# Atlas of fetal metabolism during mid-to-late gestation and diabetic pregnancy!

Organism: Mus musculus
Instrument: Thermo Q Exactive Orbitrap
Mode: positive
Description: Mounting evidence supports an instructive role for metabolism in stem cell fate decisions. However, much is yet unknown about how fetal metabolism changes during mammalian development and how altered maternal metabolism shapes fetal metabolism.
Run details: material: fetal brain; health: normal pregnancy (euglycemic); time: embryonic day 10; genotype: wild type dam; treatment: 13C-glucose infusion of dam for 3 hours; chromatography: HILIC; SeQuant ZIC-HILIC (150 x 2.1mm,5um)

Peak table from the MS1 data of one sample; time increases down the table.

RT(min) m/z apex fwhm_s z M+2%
16.83 374.8916 9.7e4 21 - -
16.83 268.9017 7.4e4 24 - -
16.83 564.8380 7.2e4 21 - -
16.83 418.8556 7.2e4 21 - -
16.83 480.8559 6.4e4 21 - -
16.83 648.8203 6.2e4 17 - -
16.83 144.9454 4.8e4 14 - -
16.83 458.8738 4.8e4 21 - -
16.83 144.8804 4.8e4 17 - -
16.83 626.8382 4.7e4 17 - -
16.83 732.8021 4.6e4 17 - -
16.83 816.7843 4.5e4 14 - -
16.83 396.8477 4.3e4 21 - -
16.83 502.8377 4.2e4 21 - -
16.83 710.8200 4.0e4 17 - -
16.83 440.8377 3.6e4 21 - -
16.83 586.8198 3.3e4 17 - -
16.83 670.8016 3.2e4 14 - -
16.83 462.8192 2.8e4 17 - -
16.83 524.8199 2.1e4 17 - -
16.83 292.8814 1.7e4 17 - -
16.83 608.8013 1.7e4 14 - -
16.83 794.8028 1.5e4 17 - -
16.83 184.9468 1.3e4 28 - -
16.83 838.7656 1.3e4 14 - -
16.83 336.8710 1.2e4 14 - -
16.88 144.9725 5.6e4 24 - -
16.88 664.7940 3.7e4 14 - -
16.88 224.9120 3.5e4 52 - -
16.88 144.9332 2.9e4 21 - -
16.88 748.7759 2.7e4 10 - -
16.88 686.7761 2.2e4 21 - -
16.88 152.9720 2.0e4 38 - -
16.88 144.9511 1.9e4 21 - -
16.88 230.9075 1.4e4 17 - -
16.88 540.7937 1.1e4 24 - -
16.88 645.8124 1.1e4 24 - -
16.88 144.9166 9.2e3 21 - -
16.94 306.8574 1.0e5 38 - -
16.94 350.8471 9.6e4 45 - -
16.94 558.8299 7.5e4 38 - -
16.94 412.8473 7.0e4 38 - -
16.94 144.9073 5.4e4 28 - -
16.94 144.9745 5.0e4 17 - -
16.94 580.8119 4.5e4 21 - -
16.94 372.8289 4.3e4 45 - -
16.94 434.8295 2.7e4 42 - -
16.94 474.8478 2.7e4 35 - -
16.94 496.8297 2.6e4 35 - -
16.94 272.0323 2.5e4 48 - -
16.94 642.8117 2.3e4 35 - -
16.94 764.7498 2.2e4 35 - -
16.94 330.8627 2.2e4 31 - -
16.94 518.8113 2.2e4 38 - -
16.94 412.8217 2.2e4 38 - -
16.94 144.9321 2.0e4 24 - -
16.94 726.7941 2.0e4 17 - -
16.94 160.8778 1.9e4 17 - -
16.94 602.7935 1.9e4 14 - -
16.94 848.7322 1.8e4 14 - -
16.94 456.8115 1.8e4 17 - -
16.94 478.7934 1.8e4 17 - -
16.94 702.7496 1.6e4 35 - -
16.94 228.0063 1.6e4 41 - -
16.94 160.8930 1.4e4 17 - -
16.94 308.8554 1.3e4 31 - -
16.94 414.8453 1.3e4 42 - -
16.94 948.6891 1.1e4 28 - -
16.94 724.7316 8.4e3 31 - -
16.94 182.9487 6.7e3 70 - -
17.00 306.8833 9.3e4 27 - -
17.00 244.8832 8.9e4 24 - -
17.00 80.9543 7.4e4 31 - -
17.00 596.7855 4.2e4 38 - -
17.00 390.8655 4.1e4 27 - -
17.00 144.9211 3.1e4 31 - -
17.00 160.9545 3.0e4 17 - -
17.00 680.7674 2.8e4 38 - -
17.00 780.7240 2.3e4 31 - -
17.00 658.7850 2.1e4 35 - -
17.00 124.9437 1.9e4 31 - -
17.00 212.1047 1.5e4 51 - -
17.00 428.7964 1.5e4 42 - -
17.00 352.8447 1.5e4 35 - -
17.00 742.7671 1.4e4 35 - -
17.00 78.9747 1.4e4 28 - -
17.00 494.7670 1.4e4 38 - -
17.00 618.7670 1.2e4 38 - -
17.00 802.7063 1.2e4 31 - -
17.00 598.7837 8.6e3 35 - -
17.00 638.7760 8.1e3 28 - -
17.00 627.7845 6.5e3 24 - -
17.06 178.8731 1.4e5 21 - -
17.06 96.9281 1.1e5 24 - -
17.06 260.8571 1.1e5 24 - -
17.06 344.8391 9.9e4 24 - -
17.06 322.8572 7.2e4 17 - -
17.06 366.8211 6.6e4 45 - -
17.06 322.8313 5.6e4 35 - -
17.06 574.8038 5.4e4 42 - -
